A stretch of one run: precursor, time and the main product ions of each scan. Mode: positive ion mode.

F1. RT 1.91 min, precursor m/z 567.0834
62.944 (2), 82.918 (3), 121.029 (11), 218.977 (43), 236.987 (23), 242.977 (5), 254.998 (8), 260.986 (9), 276.999 (4), 278.997 (15), 295.007 (16), 297.006 (4), 301.018 (5), 311.003 (8), 313.018 (12), 320.986 (7), 329.013 (7), 331.030 (14), 334.332 (6), 334.369 (6), 338.998 (60), 345.011 (3), 349.040 (7), 357.008 (100), 357.052 (6), 375.019 (96), 393.029 (30), 411.040 (9), 422.432 (4), 513.052 (5), 549.073 (3)

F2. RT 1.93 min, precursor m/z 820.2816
70.066 (100), 107.050 (2), 132.102 (3), 147.044 (3), 153.018 (3), 163.039 (4), 164.046 (3), 189.055 (2), 193.049 (3), 205.049 (3), 269.081 (31), 283.097 (4), 285.076 (3), 295.096 (4), 311.092 (19), 313.072 (9), 368.151 (2), 447.108 (4), 465.118 (5), 473.144 (7), 530.203 (12), 820.285 (12)

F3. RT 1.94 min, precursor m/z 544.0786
153.018 (100), 154.022 (4), 171.029 (3), 327.071 (3), 345.081 (8), 358.948 (5), 380.990 (3), 399.001 (30), 400.004 (3), 417.011 (2)

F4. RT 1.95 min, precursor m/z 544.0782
153.018 (100), 154.021 (4), 171.029 (3), 327.071 (4), 345.081 (8), 358.948 (5), 380.990 (2), 399.001 (30), 400.005 (2), 417.012 (2)

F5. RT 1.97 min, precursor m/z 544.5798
153.018 (100), 154.022 (9), 171.029 (3), 327.071 (3), 345.081 (6), 358.948 (4), 380.989 (2), 399.001 (24), 400.004 (7), 401.001 (3), 417.012 (2)

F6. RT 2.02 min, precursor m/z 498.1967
120.081 (33), 153.018 (79), 154.022 (36), 166.086 (100), 171.065 (3), 305.029 (4), 306.032 (8), 309.060 (5), 310.064 (8), 327.070 (3), 328.075 (5), 480.085 (6)

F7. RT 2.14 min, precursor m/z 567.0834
53.027 (4), 63.030 (5), 109.016 (5), 121.029 (9), 173.030 (6), 192.997 (6), 218.977 (48), 236.987 (17), 242.978 (6), 254.997 (9), 260.988 (11), 278.998 (12), 295.008 (16), 313.018 (13), 329.012 (6), 330.996 (7), 331.031 (12), 334.243 (18), 334.296 (9), 338.998 (55), 357.009 (100), 364.036 (6), 375.020 (84), 393.029 (17), 531.062 (8)

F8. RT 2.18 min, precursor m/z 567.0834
78.872 (3), 121.028 (12), 218.977 (51), 236.988 (22), 254.998 (11), 260.988 (6), 278.998 (15), 283.011 (3), 295.010 (16), 311.003 (9), 313.018 (13), 320.985 (5), 329.014 (7), 331.029 (15), 333.689 (4), 334.304 (11), 334.340 (3), 334.365 (4), 338.998 (65), 345.006 (6), 349.040 (7), 357.009 (100), 375.020 (94), 375.062 (3), 393.030 (24), 549.076 (5)

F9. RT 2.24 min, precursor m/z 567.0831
81.056 (3), 82.934 (5), 112.910 (4), 121.029 (12), 134.859 (4), 218.977 (47), 236.986 (24), 254.998 (12), 260.987 (9), 278.999 (12), 295.008 (12), 300.122 (5), 311.002 (10), 313.019 (13), 320.989 (6), 326.995 (6), 329.014 (7), 331.028 (14), 334.322 (11), 334.361 (8), 338.997 (67), 354.824 (4), 357.008 (97), 375.019 (100), 388.244 (4), 393.029 (27), 411.043 (5), 531.064 (7), 549.068 (7)

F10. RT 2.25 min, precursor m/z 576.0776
55.935 (4), 72.938 (2), 181.966 (4), 183.982 (6), 199.976 (3), 227.972 (16), 233.962 (3), 251.971 (4), 269.982 (35), 285.993 (10), 287.993 (100), 292.004 (8), 294.019 (2), 304.002 (3), 306.004 (6), 310.013 (4), 319.998 (6), 322.013 (7), 328.025 (3), 329.982 (2), 334.314 (4), 334.380 (2), 338.009 (6), 340.024 (10), 347.993 (3), 366.004 (5), 384.014 (6), 402.025 (6), 420.033 (2), 550.129 (2)

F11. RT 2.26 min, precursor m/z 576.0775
55.935 (6), 121.029 (2), 181.967 (4), 183.982 (5), 211.978 (2), 227.971 (16), 233.961 (3), 251.972 (5), 269.982 (34), 273.992 (2), 285.992 (8), 287.993 (100), 292.002 (7), 304.002 (5), 306.003 (7), 310.014 (5), 319.999 (5), 322.013 (8), 328.025 (3), 329.983 (3), 338.009 (5), 340.024 (12), 347.992 (4), 366.005 (4), 384.016 (4), 402.023 (4)

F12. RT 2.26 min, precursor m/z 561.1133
169.017 (6), 194.996 (7), 213.007 (23), 231.017 (17), 249.029 (10), 267.038 (8), 325.059 (4), 327.039 (8), 334.334 (10), 334.388 (3), 345.051 (14), 351.040 (6), 369.051 (10), 387.060 (19), 405.071 (100), 422.387 (3), 423.081 (25), 433.041 (3), 492.018 (3), 534.271 (3), 547.005 (3)

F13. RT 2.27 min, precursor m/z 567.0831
121.029 (12), 192.997 (3), 218.977 (43), 236.987 (20), 242.977 (4), 254.997 (11), 260.987 (9), 269.028 (2), 278.998 (14), 283.008 (3), 285.023 (3), 295.008 (18), 297.007 (2), 301.018 (4), 311.001 (7), 313.018 (15), 320.987 (8), 326.997 (3), 329.014 (9), 331.029 (14), 334.300 (2), 334.336 (3), 334.388 (2), 338.998 (67), 345.008 (5), 349.039 (8), 357.008 (100), 375.019 (91), 375.068 (2), 393.029 (27), 411.040 (5), 513.049 (3), 531.062 (4), 549.072 (3), 567.082 (4)

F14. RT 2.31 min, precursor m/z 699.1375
74.086 (7), 114.046 (6), 125.987 (7), 153.018 (24), 163.076 (7), 163.089 (7), 185.042 (12), 200.084 (7), 355.064 (100), 364.055 (21), 367.064 (30), 624.648 (8)

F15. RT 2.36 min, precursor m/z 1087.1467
95.904 (4), 125.832 (4), 153.018 (7), 237.940 (4), 275.970 (6), 358.946 (11), 380.991 (7), 397.992 (7), 399.000 (54), 400.005 (4), 405.308 (5), 417.015 (6), 485.035 (5), 516.022 (4), 533.008 (5), 543.040 (4), 545.057 (4), 551.012 (100), 569.020 (11), 747.393 (5)

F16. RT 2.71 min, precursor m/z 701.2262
63.920 (3), 207.063 (5), 334.264 (16), 334.301 (7), 355.100 (96), 369.116 (100)

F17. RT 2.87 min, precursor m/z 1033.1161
75.950 (3), 121.028 (7), 129.074 (3), 153.018 (13), 171.029 (3), 184.990 (8), 323.022 (4), 326.958 (8), 330.989 (5), 337.001 (12), 344.968 (9), 349.000 (11), 361.972 (5), 362.979 (64), 367.010 (14), 376.956 (4), 379.984 (22), 380.990 (100), 399.000 (27), 424.222 (3), 443.160 (3), 551.011 (10), 626.007 (3), 674.790 (3), 747.502 (4)

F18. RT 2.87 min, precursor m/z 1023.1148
82.924 (6), 121.029 (6), 153.018 (15), 237.828 (6), 309.062 (7), 334.285 (13), 334.320 (7), 339.001 (7), 349.150 (6), 352.976 (35), 357.009 (15), 366.957 (13), 370.987 (100), 371.040 (10), 375.017 (10), 384.968 (38), 388.998 (53), 402.974 (13), 502.224 (6), 504.991 (10), 509.020 (13), 523.001 (32), 527.030 (32), 541.009 (62), 545.042 (10), 679.039 (15), 746.345 (7), 856.348 (7)

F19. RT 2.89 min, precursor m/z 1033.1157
121.028 (6), 136.066 (4), 136.893 (3), 153.018 (18), 179.817 (3), 184.989 (7), 241.244 (4), 309.059 (4), 326.960 (7), 330.988 (6), 335.993 (6), 337.000 (16), 344.968 (11), 349.001 (12), 358.949 (5), 360.822 (4), 361.972 (11), 362.980 (81), 367.011 (16), 376.961 (4), 379.982 (27), 380.990 (100), 399.000 (34), 551.009 (10)

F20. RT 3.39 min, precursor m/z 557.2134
201.006 (7), 219.018 (9), 237.028 (8), 247.013 (2), 265.021 (2), 293.091 (15), 311.101 (4), 321.086 (100), 339.095 (7), 359.100 (2), 395.131 (8), 437.134 (3), 511.206 (4)

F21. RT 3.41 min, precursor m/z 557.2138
153.018 (3), 182.996 (2), 201.007 (7), 219.018 (8), 237.028 (6), 247.012 (2), 265.022 (2), 275.080 (3), 293.091 (15), 311.102 (6), 321.086 (100), 339.096 (8), 359.100 (3), 395.132 (3), 437.134 (4), 511.207 (3)

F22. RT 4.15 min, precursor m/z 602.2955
223.091 (4), 295.112 (16), 318.159 (3), 327.164 (11), 399.185 (4), 408.190 (100), 408.692 (24), 427.164 (4)

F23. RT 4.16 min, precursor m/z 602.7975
97.029 (4), 109.029 (3), 127.039 (7), 145.049 (2), 153.018 (100), 171.029 (25), 223.091 (3), 243.065 (11), 271.060 (24), 285.075 (3), 289.070 (5), 295.112 (10), 297.060 (25), 313.070 (5), 315.071 (17), 318.159 (3), 327.164 (9), 327.666 (4), 399.184 (3), 408.190 (77), 408.692 (43), 409.196 (11), 427.164 (4)

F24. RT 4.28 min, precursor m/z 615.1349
153.018 (10), 179.034 (6), 215.070 (3), 243.065 (71), 271.060 (100), 272.068 (23), 423.068 (4), 453.173 (2)

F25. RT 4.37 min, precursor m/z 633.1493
129.055 (1), 153.018 (16), 154.021 (1), 169.013 (1), 261.034 (1), 297.058 (1), 303.050 (13), 304.054 (1), 315.072 (1), 319.046 (2), 325.030 (1), 325.061 (1), 331.072 (1), 331.100 (15), 334.062 (4), 337.040 (1), 347.066 (1), 377.018 (4), 395.027 (1), 412.061 (1), 419.027 (1), 476.075 (2), 476.580 (1), 479.055 (4), 479.557 (1), 482.089 (2), 485.041 (1), 487.082 (1), 503.048 (1), 525.040 (1), 547.074 (1), 577.086 (1), 631.098 (1), 633.143 (100)

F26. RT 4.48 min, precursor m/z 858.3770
70.066 (29), 229.155 (100), 266.151 (14), 289.099 (6), 326.349 (5), 357.079 (6), 366.093 (6), 372.082 (7), 374.103 (7), 375.084 (8), 390.098 (39), 408.107 (8), 414.297 (6), 420.107 (22), 438.119 (17), 456.128 (6), 513.165 (43), 528.174 (10), 529.177 (6), 548.205 (7), 553.186 (8), 558.186 (13), 559.477 (6), 576.202 (25), 591.688 (7), 630.238 (9), 673.972 (8), 684.271 (20), 757.558 (6), 840.360 (8), 858.382 (7)

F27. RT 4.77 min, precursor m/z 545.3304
203.053 (1), 225.146 (1), 343.173 (11), 343.215 (1), 357.188 (2), 365.225 (1), 365.267 (6), 545.330 (100)

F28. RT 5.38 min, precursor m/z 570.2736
79.022 (2), 95.985 (3), 123.045 (4), 162.022 (4), 167.016 (4), 181.050 (48), 215.180 (5), 256.064 (12), 267.033 (5), 284.059 (23), 285.043 (8), 302.069 (100), 327.391 (3), 433.328 (3), 570.273 (29)

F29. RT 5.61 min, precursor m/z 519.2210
52.069 (1), 128.845 (1), 167.055 (4), 205.047 (20), 266.075 (18), 267.084 (2), 299.062 (10), 366.452 (2), 415.035 (2), 519.220 (100)

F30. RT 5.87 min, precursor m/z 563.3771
59.050 (3), 87.125 (3), 131.049 (11), 177.088 (78), 193.120 (12), 207.099 (100), 223.130 (43), 242.079 (4), 253.141 (63), 271.060 (12), 283.150 (21), 299.183 (5), 320.348 (3), 322.189 (3), 329.193 (23), 369.224 (6)

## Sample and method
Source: Rhus copallinum
Acquired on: Orbitrap Fusion
Setting: botanical garden, adult live plants
Material: leaf
Data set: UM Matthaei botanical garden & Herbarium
